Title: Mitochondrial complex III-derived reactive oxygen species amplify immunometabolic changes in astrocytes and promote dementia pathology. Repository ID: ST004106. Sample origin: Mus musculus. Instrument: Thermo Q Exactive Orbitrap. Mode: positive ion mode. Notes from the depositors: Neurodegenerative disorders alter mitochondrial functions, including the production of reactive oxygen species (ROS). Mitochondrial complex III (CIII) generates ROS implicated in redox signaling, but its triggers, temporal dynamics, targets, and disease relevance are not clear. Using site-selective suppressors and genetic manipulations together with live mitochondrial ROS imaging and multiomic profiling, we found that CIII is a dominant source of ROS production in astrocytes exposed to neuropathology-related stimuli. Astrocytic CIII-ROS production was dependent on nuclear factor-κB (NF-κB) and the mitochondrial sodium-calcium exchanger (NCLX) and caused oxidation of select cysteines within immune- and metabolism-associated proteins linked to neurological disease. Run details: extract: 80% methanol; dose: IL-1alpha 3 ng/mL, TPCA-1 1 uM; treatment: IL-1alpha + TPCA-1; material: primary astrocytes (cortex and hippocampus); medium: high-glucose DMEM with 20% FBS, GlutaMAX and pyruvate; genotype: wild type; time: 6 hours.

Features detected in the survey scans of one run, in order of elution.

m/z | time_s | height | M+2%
131.162 | 287 | 3.6e5 | -
206.117 | 287 | 4.0e4 | -
238.045 | 290 | 3.3e4 | -
244.154 | 294 | 1.5e5 | -
240.101 | 294 | 5.5e4 | -
466.315 | 294 | 3.9e4 | -
266.138 | 295 | 5.2e4 | -
175.030 | 295 | 4.6e4 | -
151.061 | 297 | 1.0e5 | -
184.030 | 297 | 3.2e4 | -
283.103 | 298 | 6.1e4 | -
341.156 | 298 | 3.6e4 | -
305.085 | 299 | 5.1e4 | -
164.017 | 299 | 3.5e4 | -
150.112 | 301 | 4.0e5 | -
182.033 | 301 | 6.9e4 | -
100.039 | 301 | 4.9e4 | -
167.048 | 302 | 4.0e5 | -
111.092 | 304 | 5.7e4 | -
118.082 | 304 | 3.4e4 | -
204.993 | 306 | 4.6e4 | -
160.133 | 309 | 2.1e5 | -
176.037 | 309 | 5.1e4 | -
513.302 | 310 | 4.0e4 | -
197.000 | 312 | 7.9e4 | -
137.046 | 314 | 2.8e5 | -
273.059 | 314 | 1.7e5 | -
84.057 | 314 | 3.4e4 | -
174.055 | 314 | 3.4e4 | -
251.077 | 316 | 3.2e5 | -
289.033 | 316 | 4.8e4 | -
314.085 | 316 | 4.1e4 | -
224.029 | 317 | 1.1e5 | -
325.064 | 317 | 5.5e4 | -
309.130 | 317 | 4.9e4 | -
284.087 | 318 | 3.9e4 | -
223.009 | 320 | 3.6e4 | -
85.076 | 322 | 5.9e4 | -
257.113 | 322 | 4.1e4 | -
190.050 | 326 | 7.9e4 | -
118.082 | 326 | 4.0e4 | -
222.084 | 328 | 2.9e5 | -
155.081 | 328 | 3.7e4 | -
183.076 | 329 | 2.8e5 | -
258.108 | 329 | 3.5e4 | -
323.119 | 329 | 3.3e4 | -
117.113 | 330 | 9.2e4 | -
244.066 | 330 | 3.5e4 | -
286.996 | 333 | 5.3e4 | -
236.095 | 334 | 9.1e4 | -
115.086 | 336 | 1.0e5 | -
276.180 | 337 | 2.4e5 | -
114.060 | 337 | 3.7e4 | -
85.076 | 338 | 1.4e5 | -
203.006 | 341 | 4.5e4 | -
326.207 | 341 | 3.7e4 | -
114.063 | 342 | 1.9e5 | -
152.022 | 343 | 2.9e5 | -
148.042 | 343 | 1.1e5 | -
248.029 | 343 | 3.3e4 | -
177.074 | 345 | 2.8e5 | -
249.106 | 345 | 2.3e5 | -
231.145 | 345 | 1.1e5 | -
237.083 | 345 | 1.1e5 | -
228.122 | 345 | 8.1e4 | -
278.059 | 345 | 7.8e4 | -
360.062 | 345 | 4.8e4 | -
176.037 | 345 | 3.9e4 | -
173.116 | 345 | 3.6e4 | -
330.165 | 346 | 6.8e4 | -
255.093 | 346 | 5.8e4 | -
158.030 | 346 | 5.8e4 | -
155.092 | 346 | 4.7e4 | -
265.106 | 346 | 3.8e4 | -
114.074 | 347 | 4.4e4 | -
166.072 | 349 | 9.1e4 | -
225.020 | 349 | 5.2e4 | -
352.967 | 349 | 3.7e4 | -
197.128 | 350 | 1.4e5 | -
192.101 | 350 | 4.5e4 | -
144.927 | 353 | 7.7e4 | -
128.953 | 354 | 3.4e5 | -
104.992 | 354 | 1.6e5 | -
210.079 | 354 | 9.9e4 | -
249.001 | 355 | 6.8e4 | -
168.946 | 355 | 3.6e4 | -
85.076 | 357 | 1.9e5 | -
329.006 | 357 | 1.8e5 | -
223.041 | 357 | 1.1e5 | -
248.004 | 357 | 6.8e4 | -
330.973 | 357 | 5.7e4 | -
268.132 | 357 | 5.3e4 | -
240.120 | 357 | 4.9e4 | -
122.071 | 357 | 3.7e4 | -
344.980 | 357 | 3.6e4 | -
347.004 | 357 | 3.5e4 | -
263.027 | 358 | 5.1e4 | -
84.057 | 358 | 3.9e4 | -
212.074 | 358 | 3.5e4 | -
288.030 | 359 | 9.5e4 | -
243.983 | 359 | 6.3e4 | -
350.018 | 359 | 3.8e4 | -
181.031 | 359 | 3.5e4 | -
218.130 | 361 | 7.6e4 | -
207.028 | 361 | 6.1e4 | -
218.127 | 361 | 5.9e4 | -
199.041 | 361 | 5.7e4 | -
165.044 | 361 | 4.5e4 | -
225.038 | 361 | 3.6e4 | -
308.007 | 361 | 3.5e4 | -
412.976 | 361 | 3.2e4 | -
146.980 | 362 | 2.2e5 | -
102.128 | 362 | 1.7e5 | -
247.003 | 363 | 4.6e5 | -
208.025 | 363 | 7.2e4 | -
226.081 | 363 | 5.8e4 | -
164.930 | 363 | 5.7e4 | -
348.038 | 363 | 5.4e4 | -
264.017 | 363 | 4.5e4 | -
265.051 | 363 | 4.1e4 | -
118.082 | 363 | 3.8e4 | -
180.099 | 363 | 3.2e4 | -
241.154 | 366 | 2.5e5 | -
139.050 | 366 | 1.1e5 | -
306.028 | 366 | 8.7e4 | -
153.090 | 366 | 7.0e4 | -
118.090 | 366 | 4.2e4 | -
121.039 | 367 | 4.2e4 | -
284.959 | 367 | 3.3e4 | -
175.045 | 368 | 2.4e5 | -
247.053 | 368 | 3.7e4 | -
118.082 | 368 | 3.2e4 | -
210.100 | 370 | 3.1e5 | -
216.071 | 370 | 1.9e5 | 18
197.027 | 370 | 9.2e4 | -
117.113 | 370 | 8.7e4 | -
146.019 | 370 | 6.9e4 | -
184.118 | 370 | 4.9e4 | -
254.027 | 370 | 3.9e4 | -
219.071 | 370 | 3.5e4 | -
211.055 | 370 | 3.4e4 | -
249.081 | 371 | 1.4e5 | -
271.063 | 371 | 6.9e4 | -
205.047 | 371 | 4.8e4 | -
167.091 | 372 | 1.3e5 | -
293.045 | 372 | 4.6e4 | -
177.042 | 372 | 4.3e4 | -
298.114 | 372 | 3.5e4 | -
262.977 | 375 | 7.0e4 | -
200.996 | 378 | 1.5e5 | -
197.000 | 378 | 9.9e4 | -
165.058 | 378 | 4.5e4 | -
127.123 | 379 | 1.4e5 | -
548.290 | 379 | 4.3e4 | -
201.038 | 379 | 3.8e4 | -
389.015 | 379 | 3.5e4 | -
195.099 | 380 | 1.6e5 | -
181.009 | 380 | 7.4e4 | -
138.043 | 380 | 6.7e4 | -
178.072 | 380 | 4.6e4 | -
222.959 | 380 | 3.3e4 | -
200.054 | 382 | 4.2e5 | -
175.001 | 382 | 2.8e5 | 9
260.062 | 382 | 4.2e4 | -
242.047 | 382 | 3.9e4 | -
295.066 | 382 | 3.6e4 | -
351.011 | 382 | 3.5e4 | -
202.067 | 383 | 7.5e4 | -
279.068 | 383 | 5.9e4 | -
244.026 | 383 | 4.3e4 | -
125.107 | 383 | 3.4e4 | -
323.020 | 383 | 3.3e4 | -
200.989 | 383 | 3.2e4 | -
283.023 | 383 | 3.2e4 | -
222.041 | 384 | 4.3e4 | -
332.005 | 384 | 3.5e4 | -
220.044 | 386 | 7.8e4 | -
241.018 | 386 | 7.1e4 | -
183.022 | 386 | 6.8e4 | -
262.988 | 386 | 6.0e4 | -
239.050 | 386 | 4.2e4 | -
265.063 | 386 | 3.2e4 | -
244.089 | 387 | 3.6e5 | 14
178.086 | 387 | 2.3e5 | -
102.066 | 387 | 8.2e4 | -
325.034 | 387 | 5.6e4 | 30
143.030 | 387 | 5.3e4 | -
83.021 | 387 | 4.0e4 | -
242.015 | 387 | 4.0e4 | -
282.044 | 387 | 3.8e4 | -
222.012 | 387 | 3.4e4 | -
165.062 | 387 | 3.3e4 | -
186.054 | 388 | 1.3e5 | -
223.052 | 388 | 5.6e4 | -
202.155 | 393 | 1.8e5 | -
330.090 | 393 | 1.4e5 | -
104.107 | 393 | 1.2e5 | -
228.097 | 393 | 9.6e4 | -
292.052 | 393 | 5.0e4 | -
153.066 | 393 | 3.8e4 | -
346.064 | 393 | 3.7e4 | -
112.050 | 395 | 2.0e5 | -
352.061 | 395 | 1.8e5 | 15
197.000 | 395 | 1.7e5 | -
196.004 | 395 | 1.2e5 | -
120.102 | 395 | 6.2e4 | -
240.027 | 395 | 5.4e4 | -
129.102 | 395 | 5.0e4 | -
434.064 | 395 | 3.6e4 | -
494.073 | 395 | 3.5e4 | -
146.081 | 395 | 3.2e4 | -
289.113 | 395 | 3.2e4 | -
317.064 | 395 | 3.1e4 | -
270.058 | 396 | 1.9e5 | -
286.150 | 396 | 1.2e5 | -
308.108 | 396 | 1.1e5 | -
457.119 | 396 | 9.5e4 | -
238.011 | 396 | 7.7e4 | -
250.079 | 396 | 5.9e4 | -
413.166 | 396 | 5.5e4 | -
412.070 | 396 | 3.5e4 | -
209.052 | 396 | 3.2e4 | -
103.054 | 397 | 3.6e5 | -
120.075 | 397 | 1.3e5 | -
158.165 | 397 | 1.0e5 | -
286.089 | 397 | 6.2e4 | -
311.084 | 398 | 4.2e5 | -
183.113 | 398 | 8.2e4 | -
589.459 | 398 | 6.4e4 | -
349.040 | 398 | 5.5e4 | -
84.057 | 398 | 4.8e4 | -
171.095 | 398 | 4.3e4 | -
149.059 | 400 | 4.7e5 | -
131.049 | 400 | 3.9e5 | -
417.145 | 400 | 9.6e4 | -
91.054 | 400 | 7.7e4 | -
504.264 | 400 | 6.8e4 | -
302.124 | 400 | 6.6e4 | -
225.013 | 400 | 5.5e4 | -
185.092 | 400 | 5.3e4 | -
266.087 | 400 | 5.3e4 | -
229.227 | 400 | 5.1e4 | -
169.093 | 400 | 4.9e4 | -
418.140 | 400 | 4.3e4 | -
914.302 | 400 | 4.3e4 | -
83.058 | 400 | 4.1e4 | -
546.175 | 400 | 3.8e4 | -
120.085 | 401 | 2.2e5 | -
327.058 | 401 | 9.7e4 | -
529.699 | 401 | 7.2e4 | -
308.097 | 401 | 6.9e4 | -
158.081 | 401 | 6.7e4 | -
521.214 | 401 | 6.6e4 | -
121.065 | 401 | 5.7e4 | -
172.075 | 401 | 5.0e4 | -
729.243 | 401 | 4.8e4 | -
915.303 | 401 | 4.2e4 | -
660.140 | 401 | 3.5e4 | -
175.118 | 402 | 4.2e5 | -
136.062 | 402 | 3.9e5 | -
147.112 | 402 | 2.8e5 | -
107.049 | 402 | 1.4e5 | -
121.078 | 402 | 1.0e5 | -
148.075 | 402 | 1.0e5 | -
311.135 | 402 | 9.9e4 | -
119.073 | 402 | 9.9e4 | -
435.673 | 402 | 7.2e4 | -
181.014 | 402 | 7.0e4 | -
870.338 | 402 | 6.7e4 | 29
529.197 | 402 | 6.4e4 | -
313.082 | 402 | 6.3e4 | -
495.074 | 402 | 6.0e4 | -
183.974 | 402 | 5.1e4 | -
323.053 | 402 | 4.4e4 | -
116.143 | 402 | 4.0e4 | -
102.046 | 402 | 3.9e4 | -
328.098 | 402 | 3.9e4 | -
540.195 | 403 | 4.7e5 | 21
105.042 | 403 | 4.6e5 | -
131.049 | 403 | 3.8e5 | -
234.076 | 403 | 3.8e5 | -
416.142 | 403 | 2.6e5 | -
727.242 | 403 | 1.1e5 | -
77.038 | 403 | 1.1e5 | -
161.107 | 403 | 9.0e4 | -
251.076 | 403 | 7.9e4 | -
375.115 | 403 | 7.0e4 | -
540.688 | 403 | 6.5e4 | -
683.291 | 403 | 5.9e4 | -
172.152 | 403 | 4.8e4 | -
104.061 | 403 | 4.7e4 | -
622.185 | 403 | 4.6e4 | -
128.143 | 403 | 3.9e4 | -
133.076 | 403 | 3.8e4 | -
248.076 | 405 | 2.7e5 | 16
562.176 | 405 | 2.1e5 | 18
291.100 | 405 | 2.0e5 | -
250.050 | 405 | 1.8e5 | -
451.110 | 405 | 1.6e5 | -
473.093 | 405 | 1.5e5 | -
397.110 | 405 | 1.4e5 | -
435.136 | 405 | 1.0e5 | -
91.054 | 405 | 9.8e4 | -
728.244 | 405 | 8.7e4 | -
226.023 | 405 | 8.0e4 | -
188.068 | 405 | 8.0e4 | -
749.236 | 405 | 6.7e4 | -
353.133 | 405 | 6.1e4 | -
127.086 | 405 | 6.0e4 | -
184.073 | 405 | 5.1e4 | -
705.272 | 405 | 4.5e4 | -
79.054 | 405 | 4.4e4 | -
206.072 | 405 | 4.1e4 | -
399.143 | 405 | 4.0e4 | -
140.081 | 405 | 3.6e4 | -
76.076 | 406 | 4.0e5 | -
121.078 | 406 | 1.2e5 | -
245.149 | 406 | 1.1e5 | -
270.108 | 406 | 5.8e4 | -
134.128 | 406 | 3.9e4 | -
148.097 | 407 | 2.9e5 | -
77.038 | 407 | 8.1e4 | -
270.147 | 407 | 6.6e4 | -
193.154 | 407 | 5.1e4 | -
151.144 | 407 | 5.0e4 | -
134.060 | 407 | 4.7e4 | -
140.107 | 407 | 4.5e4 | -
291.107 | 407 | 4.3e4 | -
370.109 | 407 | 3.4e4 | -
171.112 | 408 | 3.5e5 | -
152.070 | 408 | 1.1e5 | -
213.098 | 408 | 9.7e4 | -
317.097 | 408 | 4.5e4 | -
169.096 | 408 | 3.9e4 | -
484.228 | 409 | 3.3e5 | -
506.210 | 409 | 1.6e5 | -
164.070 | 409 | 1.1e5 | -
339.079 | 409 | 6.3e4 | -
193.045 | 409 | 5.6e4 | -
142.086 | 409 | 4.7e4 | -
423.134 | 409 | 4.7e4 | -
138.066 | 409 | 3.8e4 | -
122.060 | 409 | 3.5e4 | -
379.170 | 411 | 3.0e5 | 13
134.106 | 411 | 3.0e5 | -
118.122 | 411 | 2.4e5 | -
360.176 | 411 | 2.4e5 | -
382.158 | 411 | 1.8e5 | -
117.113 | 411 | 1.7e5 | -
207.081 | 411 | 1.6e5 | -
234.022 | 411 | 1.2e5 | -
132.987 | 411 | 1.1e5 | -
528.192 | 411 | 9.1e4 | -
439.108 | 411 | 5.9e4 | -
228.232 | 411 | 4.5e4 | -
371.206 | 411 | 4.0e4 | -
659.272 | 411 | 3.9e4 | -
176.122 | 411 | 3.5e4 | -
132.065 | 411 | 3.1e4 | -
146.980 | 412 | 2.8e5 | -
197.000 | 412 | 1.6e5 | -
200.996 | 412 | 1.2e5 | -
417.126 | 412 | 6.9e4 | -
473.228 | 412 | 6.9e4 | -
401.152 | 412 | 6.3e4 | -
114.558 | 412 | 5.6e4 | -
147.076 | 412 | 5.6e4 | -
452.242 | 412 | 5.0e4 | -
166.048 | 412 | 4.8e4 | -
495.210 | 412 | 4.6e4 | -
142.050 | 412 | 4.5e4 | -
363.126 | 412 | 4.2e4 | -
168.076 | 412 | 3.4e4 | -
148.042 | 412 | 3.4e4 | -
195.122 | 412 | 3.3e4 | -
160.096 | 413 | 1.3e5 | -
153.090 | 413 | 1.0e5 | -
734.400 | 413 | 4.5e4 | -
85.028 | 414 | 7.9e4 | -
625.289 | 414 | 7.3e4 | -
151.086 | 414 | 3.5e4 | -
450.244 | 416 | 4.1e5 | -
226.104 | 416 | 2.0e5 | -
472.226 | 416 | 1.9e5 | -
236.124 | 416 | 1.6e5 | -
277.150 | 416 | 1.2e5 | -
494.207 | 416 | 1.1e5 | -
305.095 | 416 | 7.1e4 | -
75.031 | 416 | 5.2e4 | -
135.055 | 416 | 4.4e4 | -
205.120 | 417 | 1.4e5 | -
120.047 | 417 | 9.1e4 | -
191.048 | 417 | 5.9e4 | -
215.138 | 417 | 5.3e4 | -
498.249 | 417 | 4.9e4 | -
111.044 | 417 | 3.8e4 | -
312.068 | 417 | 3.8e4 | -
383.142 | 418 | 1.7e5 | -
202.118 | 418 | 1.7e5 | -
204.135 | 418 | 1.1e5 | -
